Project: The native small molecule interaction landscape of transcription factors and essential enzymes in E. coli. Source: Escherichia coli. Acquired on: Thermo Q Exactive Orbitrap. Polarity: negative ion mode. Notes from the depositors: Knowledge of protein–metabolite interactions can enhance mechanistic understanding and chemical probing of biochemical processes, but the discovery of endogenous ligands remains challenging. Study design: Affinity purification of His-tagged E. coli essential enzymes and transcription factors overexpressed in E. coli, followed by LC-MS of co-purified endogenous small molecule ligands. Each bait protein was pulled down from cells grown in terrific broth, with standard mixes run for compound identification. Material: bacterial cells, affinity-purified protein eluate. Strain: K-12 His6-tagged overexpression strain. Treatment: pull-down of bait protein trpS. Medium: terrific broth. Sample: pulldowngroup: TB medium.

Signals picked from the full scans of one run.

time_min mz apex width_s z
1.07 598.853 3.0e5 7 -
1.07 851.747 3.0e5 9 -
1.07 848.759 2.7e5 8 -
1.07 169.032 2.6e5 8 -
1.07 115.075 2.6e5 18 -
1.07 491.916 2.5e5 8 -
1.07 595.865 2.5e5 6 -
1.07 995.687 2.5e5 8 -
1.07 232.965 2.3e5 12 -
1.07 272.958 2.3e5 13 -
1.07 630.784 2.3e5 18 -
1.07 128.979 2.1e5 13 -
1.07 576.836 2.0e5 9 -
1.07 127.000 1.9e5 12 -
1.07 129.091 1.9e5 46 -
1.07 642.807 1.9e5 11 -
1.07 378.922 1.8e5 12 -
1.07 638.846 1.8e5 6 -
1.07 165.983 1.8e5 13 -
1.07 241.974 1.7e5 7 -
1.07 124.982 1.6e5 19 -
1.07 535.871 1.6e5 7 -
1.07 225.007 1.6e5 12 -
1.07 430.855 1.4e5 12 -
1.07 392.901 1.3e5 7 -
1.09 187.966 4.0e6 13 -
1.09 424.901 1.8e6 11 -
1.09 361.918 1.8e6 11 -
1.09 571.831 1.5e6 11 -
1.09 427.889 1.4e6 11 -
1.09 611.823 1.0e6 11 -
1.09 530.865 1.0e6 8 -
1.09 533.854 8.1e5 9 -
1.09 614.812 7.4e5 11 -
1.09 677.795 7.2e5 9 -
1.09 717.788 7.1e5 9 -
1.09 823.752 6.6e5 11 -
1.09 783.759 6.3e5 8 -
1.09 364.906 6.3e5 12 -
1.09 573.847 5.3e5 9 -
